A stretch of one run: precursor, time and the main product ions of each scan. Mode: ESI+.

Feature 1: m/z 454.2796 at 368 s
Abundant [over 40%] at m/z 301.177 / 454.278.
Less abundant [10 to 40%] at m/z 199.169 / 201.906 / 302.211 / 316.322 / 326.951 / 387.046 / 415.082 / 451.352.

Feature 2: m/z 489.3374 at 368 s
Abundant [over 40%] at m/z 489.341.
Less abundant [10 to 40%] at m/z 486.301.
Low abundance [up to 10%] at m/z 146.065 / 215.180 / 231.076 / 378.201 / 455.333 / 466.081 / 486.376 / 487.370.

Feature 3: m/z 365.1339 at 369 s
Abundant [over 40%] at m/z 365.136.
Low abundance [up to 10%] at m/z 158.921 / 168.043 / 234.093 / 259.967 / 275.060 / 322.322 / 325.172 / 345.207 / 362.249.

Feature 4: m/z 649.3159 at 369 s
Abundant [over 40%] at m/z 529.370 / 649.321.
Less abundant [10 to 40%] at m/z 275.256 / 297.242 / 310.186 / 353.209 / 366.147 / 377.194 / 399.183 / 541.418.

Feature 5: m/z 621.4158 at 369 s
Abundant [over 40%] at m/z 621.415.
Less abundant [10 to 40%] at m/z 106.948 / 145.095 / 183.114 / 201.112 / 233.129 / 297.241 / 329.222 / 437.246 / 605.369.

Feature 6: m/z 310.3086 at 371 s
Abundant [over 40%] at m/z 259.970 / 267.159 / 310.310.
Less abundant [10 to 40%] at m/z 167.082 / 210.124 / 265.268 / 269.072 / 280.290 / 290.212 / 308.191.

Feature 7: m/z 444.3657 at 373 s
Abundant [over 40%] at m/z 444.370.
Less abundant [10 to 40%] at m/z 160.135 / 265.152 / 311.754 / 385.196 / 395.237 / 402.144 / 422.283 / 442.313.
Low abundance [up to 10%] at m/z 400.195.

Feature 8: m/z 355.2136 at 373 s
Abundant [over 40%] at m/z 107.070 / 107.093 / 269.229 / 275.253.
Less abundant [10 to 40%] at m/z 91.053 / 187.026 / 252.170 / 263.240 / 287.165 / 355.218.

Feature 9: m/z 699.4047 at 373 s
Abundant [over 40%] at m/z 399.180.
Less abundant [10 to 40%] at m/z 142.934 / 222.897 / 225.190 / 302.165 / 317.211 / 398.179 / 401.187 / 582.332 / 677.382.

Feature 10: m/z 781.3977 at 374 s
Abundant [over 40%] at m/z 231.070 / 283.271 / 343.888 / 399.176 / 739.901 / 777.416 / 781.405.
Less abundant [10 to 40%] at m/z 160.138 / 200.150 / 399.228.

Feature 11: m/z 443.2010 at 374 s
Abundant [over 40%] at m/z 443.206.
Low abundance [up to 10%] at m/z 86.118 / 142.941 / 164.020 / 311.094 / 319.224 / 338.960 / 344.346 / 353.686 / 399.186.

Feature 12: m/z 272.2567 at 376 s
Abundant [over 40%] at m/z 272.259.
Less abundant [10 to 40%] at m/z 110.964 / 111.079 / 127.108 / 135.115 / 139.110 / 151.148 / 162.908 / 179.187 / 235.200.

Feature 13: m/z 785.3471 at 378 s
Abundant [over 40%] at m/z 443.204 / 487.234.
Less abundant [10 to 40%] at m/z 142.940 / 367.281 / 444.202 / 488.236.
Low abundance [up to 10%] at m/z 240.010 / 313.218 / 423.219 / 553.315.

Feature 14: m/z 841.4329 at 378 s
Abundant [over 40%] at m/z 443.204 / 488.244.
Less abundant [10 to 40%] at m/z 341.263 / 371.158 / 372.168 / 409.199 / 444.208 / 448.264 / 510.120 / 761.484.

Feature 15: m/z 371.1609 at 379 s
Abundant [over 40%] at m/z 310.308 / 371.158.
Less abundant [10 to 40%] at m/z 228.879 / 259.187 / 260.772 / 282.240 / 329.215 / 333.160 / 336.312 / 346.220.

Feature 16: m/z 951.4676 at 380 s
Abundant [over 40%] at m/z 487.232.
Less abundant [10 to 40%] at m/z 142.939 / 306.185 / 339.156 / 340.148 / 372.168 / 457.531 / 488.234 / 655.321 / 885.710.

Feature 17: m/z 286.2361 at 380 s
Abundant [over 40%] at m/z 284.327.
Less abundant [10 to 40%] at m/z 111.117 / 203.180 / 211.206 / 221.040 / 221.108 / 244.256 / 257.233 / 267.133 / 284.232.

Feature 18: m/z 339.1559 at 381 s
Abundant [over 40%] at m/z 339.157.
Less abundant [10 to 40%] at m/z 142.940.
Low abundance [up to 10%] at m/z 118.146 / 201.143 / 219.180 / 260.985 / 269.804 / 270.982 / 323.226 / 337.098.

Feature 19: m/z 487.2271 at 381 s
Abundant [over 40%] at m/z 487.232.
Less abundant [10 to 40%] at m/z 142.939.
Low abundance [up to 10%] at m/z 219.083 / 339.254 / 383.279 / 405.256 / 407.285 / 407.355 / 424.187 / 427.085.

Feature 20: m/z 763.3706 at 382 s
Abundant [over 40%] at m/z 421.229.
Less abundant [10 to 40%] at m/z 146.989 / 357.247 / 367.110 / 487.231 / 490.237 / 524.815 / 649.299 / 653.312 / 655.323.

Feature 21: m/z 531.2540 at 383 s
Abundant [over 40%] at m/z 531.256.
Low abundance [up to 10%] at m/z 142.939 / 329.197 / 348.294 / 407.279 / 411.306 / 427.286 / 440.737 / 442.054 / 529.342.

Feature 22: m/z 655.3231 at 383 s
Abundant [over 40%] at m/z 655.326.
Less abundant [10 to 40%] at m/z 163.149 / 179.078 / 203.067 / 223.143 / 240.939 / 317.211 / 339.158 / 357.168 / 387.135.

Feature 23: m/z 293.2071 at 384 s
Abundant [over 40%] at m/z 293.209.
Less abundant [10 to 40%] at m/z 137.056 / 145.095 / 152.045 / 180.867 / 249.745 / 277.209 / 277.252 / 278.224 / 291.228.

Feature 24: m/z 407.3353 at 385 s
Abundant [over 40%] at m/z 133.089 / 177.107 / 298.169 / 339.154 / 357.164 / 365.190 / 407.333.
Less abundant [10 to 40%] at m/z 236.174 / 239.146 / 394.217.

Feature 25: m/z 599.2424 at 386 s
Abundant [over 40%] at m/z 531.256 / 532.257.
Less abundant [10 to 40%] at m/z 266.102 / 411.307 / 439.270 / 461.515 / 533.247 / 534.275 / 552.195 / 599.237.

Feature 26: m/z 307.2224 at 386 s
Abundant [over 40%] at m/z 305.206 / 307.227.
Less abundant [10 to 40%] at m/z 120.011 / 177.160 / 190.955 / 272.964 / 290.225 / 291.233 / 305.116 / 305.154.

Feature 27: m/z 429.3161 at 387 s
Abundant [over 40%] at m/z 429.315.
Less abundant [10 to 40%] at m/z 186.125 / 426.352 / 427.357.
Low abundance [up to 10%] at m/z 226.957 / 277.909 / 287.148 / 309.289 / 363.318 / 372.164.

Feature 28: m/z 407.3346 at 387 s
Abundant [over 40%] at m/z 113.132 / 133.085 / 196.805 / 222.148 / 295.171 / 334.290 / 339.166 / 363.166 / 405.300 / 405.343.

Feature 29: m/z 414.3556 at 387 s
Abundant [over 40%] at m/z 414.356.
Less abundant [10 to 40%] at m/z 132.065 / 144.104 / 153.156 / 301.144 / 307.733 / 341.206 / 343.217 / 347.218 / 371.164.

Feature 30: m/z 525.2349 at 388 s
Abundant [over 40%] at m/z 225.160 / 525.241.
Less abundant [10 to 40%] at m/z 221.138 / 279.194 / 287.155 / 287.201 / 301.142 / 302.152 / 357.238 / 431.216.

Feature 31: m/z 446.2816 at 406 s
Abundant [over 40%] at m/z 446.284.
Low abundance [up to 10%] at m/z 177.118 / 199.123 / 335.827 / 347.934 / 396.695 / 402.851 / 436.797 / 443.334 / 443.762.

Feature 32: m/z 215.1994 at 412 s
Abundant [over 40%] at m/z 215.197.
Less abundant [10 to 40%] at m/z 97.104 / 103.077 / 131.097 / 196.911 / 197.015 / 200.990 / 202.984.
Low abundance [up to 10%] at m/z 129.070.

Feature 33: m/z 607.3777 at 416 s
Abundant [over 40%] at m/z 607.381.
Less abundant [10 to 40%] at m/z 243.116 / 322.261 / 371.167 / 453.157 / 538.827 / 605.410.
Low abundance [up to 10%] at m/z 276.150 / 293.135 / 299.356.

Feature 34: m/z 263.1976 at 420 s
Abundant [over 40%] at m/z 88.974 / 135.085 / 147.967 / 152.150 / 261.103.
Less abundant [10 to 40%] at m/z 131.067 / 169.219 / 255.080.

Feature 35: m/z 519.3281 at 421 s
Abundant [over 40%] at m/z 519.329.
Less abundant [10 to 40%] at m/z 190.148 / 297.180 / 445.273 / 496.279 / 506.305 / 516.373 / 516.816 / 517.052 / 517.563.

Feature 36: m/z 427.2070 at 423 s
Abundant [over 40%] at m/z 427.209.
Low abundance [up to 10%] at m/z 151.067 / 276.189 / 288.823 / 302.169 / 324.336 / 365.715 / 369.156 / 383.238 / 425.297.

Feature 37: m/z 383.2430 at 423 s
Abundant [over 40%] at m/z 154.012 / 187.024 / 223.206 / 231.164 / 259.245 / 271.208 / 273.180 / 321.200 / 343.191 / 381.396.

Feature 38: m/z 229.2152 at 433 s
Abundant [over 40%] at m/z 229.217.
Less abundant [10 to 40%] at m/z 103.075 / 115.077 / 121.103 / 125.103 / 131.108 / 168.141 / 187.171 / 193.151 / 194.856.

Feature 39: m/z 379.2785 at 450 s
Abundant [over 40%] at m/z 379.281.
Less abundant [10 to 40%] at m/z 142.945 / 287.202 / 299.156 / 309.264 / 317.156 / 317.193 / 335.184 / 358.176 / 359.300.

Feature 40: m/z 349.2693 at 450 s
Abundant [over 40%] at m/z 349.271.
Less abundant [10 to 40%] at m/z 347.251.
Low abundance [up to 10%] at m/z 101.035 / 276.054 / 288.198 / 289.155 / 306.234 / 321.775 / 326.005 / 347.147.

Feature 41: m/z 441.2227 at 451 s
Abundant [over 40%] at m/z 441.225.
Less abundant [10 to 40%] at m/z 163.113 / 183.171 / 227.208 / 254.724 / 291.145 / 358.191 / 424.370 / 438.791 / 439.324.

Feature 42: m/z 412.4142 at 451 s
Abundant [over 40%] at m/z 125.134 / 412.411.
Less abundant [10 to 40%] at m/z 113.984 / 205.071 / 224.105 / 231.043 / 345.240 / 372.168 / 372.256 / 410.412.

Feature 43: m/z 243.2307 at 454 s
Abundant [over 40%] at m/z 243.232.
Less abundant [10 to 40%] at m/z 78.885 / 111.079 / 149.129 / 151.912 / 173.217 / 218.983 / 223.203 / 226.183 / 241.218.

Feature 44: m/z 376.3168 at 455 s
Abundant [over 40%] at m/z 376.318.
Low abundance [up to 10%] at m/z 80.952 / 159.042 / 163.136 / 311.017 / 320.922 / 356.668 / 357.040 / 372.379 / 374.722.

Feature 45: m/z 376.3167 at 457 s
Abundant [over 40%] at m/z 376.318.
Less abundant [10 to 40%] at m/z 134.095 / 139.114 / 207.062 / 234.185 / 242.927 / 263.202 / 278.002 / 331.269 / 374.341.

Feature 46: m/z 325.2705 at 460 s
Abundant [over 40%] at m/z 279.234 / 323.255 / 325.272.
Less abundant [10 to 40%] at m/z 109.093 / 198.123 / 261.221 / 270.168 / 282.252 / 311.296 / 316.339.

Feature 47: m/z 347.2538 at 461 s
Abundant [over 40%] at m/z 347.255.
Low abundance [up to 10%] at m/z 164.101 / 167.955 / 215.901 / 282.065 / 304.234 / 311.178 / 335.678 / 337.917 / 345.241.

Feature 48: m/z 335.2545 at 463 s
Abundant [over 40%] at m/z 335.257.
Less abundant [10 to 40%] at m/z 77.935 / 176.993 / 185.131 / 217.859 / 277.149 / 291.226 / 333.206 / 333.257 / 333.283.

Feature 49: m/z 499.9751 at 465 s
Abundant [over 40%] at m/z 499.976.
Less abundant [10 to 40%] at m/z 497.353.
Low abundance [up to 10%] at m/z 226.956 / 322.247 / 355.170 / 360.214 / 375.964 / 464.244 / 497.269 / 498.263.

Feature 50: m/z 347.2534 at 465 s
Abundant [over 40%] at m/z 347.256.
Less abundant [10 to 40%] at m/z 345.236.
Low abundance [up to 10%] at m/z 137.131 / 147.892 / 205.887 / 221.162 / 228.103 / 272.258 / 301.208 / 345.159.

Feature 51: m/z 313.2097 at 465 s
Abundant [over 40%] at m/z 141.126 / 313.210.
Less abundant [10 to 40%] at m/z 108.092 / 119.087 / 123.086 / 203.180 / 233.150 / 247.245 / 253.905 / 267.229.

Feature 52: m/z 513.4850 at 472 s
Abundant [over 40%] at m/z 239.237 / 257.248.
Less abundant [10 to 40%] at m/z 242.930 / 258.255 / 302.713 / 346.210 / 354.240 / 355.266 / 455.315 / 493.402.

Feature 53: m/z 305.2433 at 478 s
Abundant [over 40%] at m/z 305.245.
Less abundant [10 to 40%] at m/z 289.254.

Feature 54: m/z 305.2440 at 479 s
Abundant [over 40%] at m/z 305.247.
Less abundant [10 to 40%] at m/z 139.963 / 145.102 / 149.136 / 187.095 / 248.245 / 265.117 / 274.232 / 289.257 / 303.239.

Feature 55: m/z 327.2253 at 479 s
Abundant [over 40%] at m/z 327.227.
Less abundant [10 to 40%] at m/z 265.249 / 266.250.
Low abundance [up to 10%] at m/z 93.074 / 111.081 / 119.089 / 248.242 / 284.270 / 311.294 / 321.932.

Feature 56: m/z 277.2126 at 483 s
Abundant [over 40%] at m/z 277.215.
Less abundant [10 to 40%] at m/z 161.073.

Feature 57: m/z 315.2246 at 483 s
Abundant [over 40%] at m/z 315.227.
Less abundant [10 to 40%] at m/z 272.266.
Low abundance [up to 10%] at m/z 135.048 / 161.010 / 179.182 / 189.185 / 277.217 / 290.269 / 290.296 / 313.161.

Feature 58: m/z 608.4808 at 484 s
Abundant [over 40%] at m/z 608.475.
Less abundant [10 to 40%] at m/z 134.995 / 277.214 / 315.223 / 474.935 / 573.370 / 573.409 / 596.168 / 606.362 / 606.421.

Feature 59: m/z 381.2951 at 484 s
Abundant [over 40%] at m/z 315.227 / 316.230 / 381.297.
Less abundant [10 to 40%] at m/z 109.097 / 208.040 / 265.868 / 289.250 / 298.145 / 361.279 / 363.203.

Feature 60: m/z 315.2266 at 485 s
Abundant [over 40%] at m/z 315.224.
Less abundant [10 to 40%] at m/z 152.165 / 268.240 / 272.257 / 274.175 / 277.206 / 305.332.
Low abundance [up to 10%] at m/z 293.104 / 312.197.

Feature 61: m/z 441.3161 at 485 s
Abundant [over 40%] at m/z 270.130 / 408.285 / 441.317.
Less abundant [10 to 40%] at m/z 117.084 / 149.126 / 310.213 / 328.229 / 409.283 / 418.169 / 419.236.

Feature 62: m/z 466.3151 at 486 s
Abundant [over 40%] at m/z 466.316.
Low abundance [up to 10%] at m/z 139.077 / 217.081 / 243.169 / 351.232 / 372.329 / 400.286 / 437.533 / 452.475 / 462.076.

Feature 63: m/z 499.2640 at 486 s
Abundant [over 40%] at m/z 226.947 / 499.266.
Less abundant [10 to 40%] at m/z 303.183 / 379.220 / 381.284 / 395.294 / 466.330 / 466.846 / 496.825 / 497.359.

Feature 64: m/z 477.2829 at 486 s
Abundant [over 40%] at m/z 397.330 / 398.336 / 474.276 / 474.814 / 475.214 / 475.316 / 477.288.
Less abundant [10 to 40%] at m/z 148.119 / 435.354 / 474.306.

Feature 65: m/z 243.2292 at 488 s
Abundant [over 40%] at m/z 215.199 / 233.208.
Less abundant [10 to 40%] at m/z 102.057 / 179.179 / 216.196 / 219.198 / 224.066 / 234.218 / 241.128 / 243.228.

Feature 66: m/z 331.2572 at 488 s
Abundant [over 40%] at m/z 331.259.
Less abundant [10 to 40%] at m/z 129.072 / 167.177 / 247.236 / 289.206 / 293.230 / 306.906 / 307.140 / 311.283 / 329.222.

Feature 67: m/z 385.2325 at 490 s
Abundant [over 40%] at m/z 385.234.
Less abundant [10 to 40%] at m/z 109.110 / 196.058 / 287.128 / 303.901 / 315.192 / 315.224 / 315.251 / 368.404 / 383.269.

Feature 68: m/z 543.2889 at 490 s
Abundant [over 40%] at m/z 543.292.
Less abundant [10 to 40%] at m/z 214.135 / 539.852.
Low abundance [up to 10%] at m/z 120.070 / 133.018 / 142.940 / 229.108 / 433.380 / 472.907 / 540.344.

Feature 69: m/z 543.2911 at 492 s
Abundant [over 40%] at m/z 543.291.
Less abundant [10 to 40%] at m/z 135.006 / 142.936 / 301.208 / 420.325 / 423.333 / 439.333 / 447.303 / 464.398 / 475.230.

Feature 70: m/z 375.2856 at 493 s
Abundant [over 40%] at m/z 375.287.
Less abundant [10 to 40%] at m/z 137.023 / 192.184 / 239.942 / 280.819 / 356.277 / 359.262 / 373.271.

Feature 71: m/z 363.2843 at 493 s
Abundant [over 40%] at m/z 226.952.
Less abundant [10 to 40%] at m/z 130.919 / 149.019 / 158.966 / 159.967 / 214.850 / 303.222 / 315.254 / 361.136 / 363.287.

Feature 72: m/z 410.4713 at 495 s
Abundant [over 40%] at m/z 228.268 / 341.242 / 410.474.
Less abundant [10 to 40%] at m/z 134.113 / 205.194 / 214.256 / 253.135 / 271.244 / 329.208 / 405.312.

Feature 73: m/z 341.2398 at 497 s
Abundant [over 40%] at m/z 341.240.
Less abundant [10 to 40%] at m/z 151.146 / 181.060 / 184.891 / 241.212 / 271.031 / 295.249 / 321.304 / 338.334 / 339.287.

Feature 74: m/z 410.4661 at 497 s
Abundant [over 40%] at m/z 410.469.
Less abundant [10 to 40%] at m/z 205.194 / 228.266 / 229.268 / 242.285 / 244.204 / 285.267 / 341.247 / 343.265 / 364.316.

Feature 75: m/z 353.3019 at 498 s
Abundant [over 40%] at m/z 353.301.
Less abundant [10 to 40%] at m/z 101.035 / 155.135 / 230.973 / 251.280 / 279.224 / 292.257 / 311.270 / 313.288 / 350.210.

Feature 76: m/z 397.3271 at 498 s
Abundant [over 40%] at m/z 397.328.
Less abundant [10 to 40%] at m/z 90.974 / 149.136 / 153.122 / 324.781 / 395.269.
Low abundance [up to 10%] at m/z 329.258 / 378.348 / 392.725.

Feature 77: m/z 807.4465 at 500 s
Abundant [over 40%] at m/z 807.449.
Less abundant [10 to 40%] at m/z 675.385 / 687.505.
Low abundance [up to 10%] at m/z 287.130 / 596.173 / 638.838 / 639.472 / 688.495 / 727.496 / 744.471.

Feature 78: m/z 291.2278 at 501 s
Abundant [over 40%] at m/z 291.228.
Less abundant [10 to 40%] at m/z 158.964 / 190.123 / 226.951 / 249.120 / 252.075 / 264.310 / 288.766 / 289.121 / 289.152.

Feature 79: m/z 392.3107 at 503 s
Abundant [over 40%] at m/z 392.314.
Less abundant [10 to 40%] at m/z 350.265.
Low abundance [up to 10%] at m/z 152.138 / 211.135 / 300.142 / 333.156 / 347.337 / 347.689 / 349.261 / 389.307.

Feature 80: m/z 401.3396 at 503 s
Abundant [over 40%] at m/z 401.342.
Less abundant [10 to 40%] at m/z 106.081 / 107.057 / 121.102 / 159.120 / 205.037 / 336.189 / 350.843 / 399.180 / 399.218.

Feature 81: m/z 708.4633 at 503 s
Abundant [over 40%] at m/z 708.465.
Less abundant [10 to 40%] at m/z 211.094 / 279.128 / 330.238 / 393.317 / 397.230 / 475.782 / 637.536 / 697.961 / 705.465.

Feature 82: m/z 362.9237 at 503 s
Abundant [over 40%] at m/z 158.967 / 226.953.
Less abundant [10 to 40%] at m/z 117.032 / 140.975 / 160.965 / 277.133 / 277.262 / 295.159 / 342.318 / 360.232.

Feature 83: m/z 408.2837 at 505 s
Abundant [over 40%] at m/z 228.269 / 270.092 / 338.953 / 354.177 / 364.320 / 365.301 / 405.329 / 406.114 / 406.342 / 406.715.

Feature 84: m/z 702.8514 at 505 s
Abundant [over 40%] at m/z 158.967 / 335.124 / 367.316 / 430.914 / 498.909 / 677.819 / 699.487 / 699.567 / 699.967 / 700.941.

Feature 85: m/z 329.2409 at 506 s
Abundant [over 40%] at m/z 329.243.
Less abundant [10 to 40%] at m/z 148.122 / 285.282 / 286.283.
Low abundance [up to 10%] at m/z 93.074 / 158.075 / 291.180 / 291.975 / 322.083 / 327.239.

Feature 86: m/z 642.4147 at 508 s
Abundant [over 40%] at m/z 281.834 / 299.173 / 576.052 / 608.906 / 611.919 / 618.054 / 618.395 / 622.396 / 626.783 / 640.046.

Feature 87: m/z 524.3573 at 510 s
Abundant [over 40%] at m/z 524.360.
Low abundance [up to 10%] at m/z 211.132 / 216.159 / 251.179 / 301.288 / 355.264 / 410.138 / 485.337 / 505.559 / 513.357.

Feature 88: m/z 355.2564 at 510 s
Abundant [over 40%] at m/z 355.255.
Less abundant [10 to 40%] at m/z 172.118 / 263.825 / 276.279 / 313.285 / 322.751 / 331.310 / 353.188.
Low abundance [up to 10%] at m/z 259.803 / 353.288.

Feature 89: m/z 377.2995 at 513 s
Abundant [over 40%] at m/z 377.302.
Less abundant [10 to 40%] at m/z 311.207.
Low abundance [up to 10%] at m/z 179.065 / 238.920 / 267.299 / 308.995 / 309.902 / 374.815 / 375.196 / 375.273.

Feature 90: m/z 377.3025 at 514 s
Abundant [over 40%] at m/z 377.302.
Less abundant [10 to 40%] at m/z 198.770 / 242.921 / 334.319 / 375.246.
Low abundance [up to 10%] at m/z 149.000 / 226.960 / 255.233 / 292.849 / 344.080.

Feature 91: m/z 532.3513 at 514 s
Abundant [over 40%] at m/z 529.876 / 532.356.
Less abundant [10 to 40%] at m/z 174.132 / 256.242 / 289.145 / 362.923 / 395.713 / 529.378 / 530.356 / 530.691.

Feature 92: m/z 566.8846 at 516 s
Abundant [over 40%] at m/z 226.953 / 362.929 / 430.916 / 564.911.
Less abundant [10 to 40%] at m/z 138.135 / 216.917 / 241.159 / 283.223 / 563.908 / 565.369.

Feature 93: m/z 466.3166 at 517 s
Abundant [over 40%] at m/z 281.267 / 302.235 / 376.991 / 466.316.
Less abundant [10 to 40%] at m/z 111.079 / 265.960 / 430.766 / 463.305 / 463.344 / 464.463.

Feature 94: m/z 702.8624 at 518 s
Abundant [over 40%] at m/z 158.962 / 226.954 / 430.916.
Less abundant [10 to 40%] at m/z 360.321 / 361.325 / 361.357 / 362.332 / 363.083 / 700.003 / 700.469.

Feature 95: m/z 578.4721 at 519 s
Abundant [over 40%] at m/z 578.478.
Low abundance [up to 10%] at m/z 243.135 / 324.304 / 440.256 / 511.132 / 535.198 / 545.515 / 575.384 / 575.442 / 576.529.

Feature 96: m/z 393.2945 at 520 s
Abundant [over 40%] at m/z 149.024 / 393.296.
Less abundant [10 to 40%] at m/z 84.881 / 121.032 / 130.073 / 167.034 / 168.025 / 213.164 / 391.172 / 391.294.

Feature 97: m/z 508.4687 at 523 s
Abundant [over 40%] at m/z 280.263 / 490.453 / 491.475 / 508.474.
Less abundant [10 to 40%] at m/z 149.124 / 228.232 / 238.253 / 281.273 / 296.292 / 306.136.

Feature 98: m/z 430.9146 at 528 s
Abundant [over 40%] at m/z 226.952.
Less abundant [10 to 40%] at m/z 158.963 / 362.934 / 429.322.
Low abundance [up to 10%] at m/z 224.931 / 294.943 / 363.177 / 369.267 / 428.233 / 429.280.

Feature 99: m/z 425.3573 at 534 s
Abundant [over 40%] at m/z 425.358.
Less abundant [10 to 40%] at m/z 159.057 / 183.847 / 222.000 / 354.277 / 357.175 / 391.282.
Low abundance [up to 10%] at m/z 242.201 / 422.327 / 423.317.

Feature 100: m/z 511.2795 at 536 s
Abundant [over 40%] at m/z 142.937.
Less abundant [10 to 40%] at m/z 135.118 / 143.942 / 191.170 / 439.931 / 474.268 / 474.688 / 489.652 / 493.433 / 511.278.

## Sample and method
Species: Homo sapiens
MS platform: maXis
Preparation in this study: Skin swabs extracted in 50% ethanol, analysed by LC-MS/MS on a Bruker maXis qTOF.
Material: facial skin swab
Time: day 1
Study: 3D molecular analysis of skin surface Time Course -man-Face. MS/MS Data
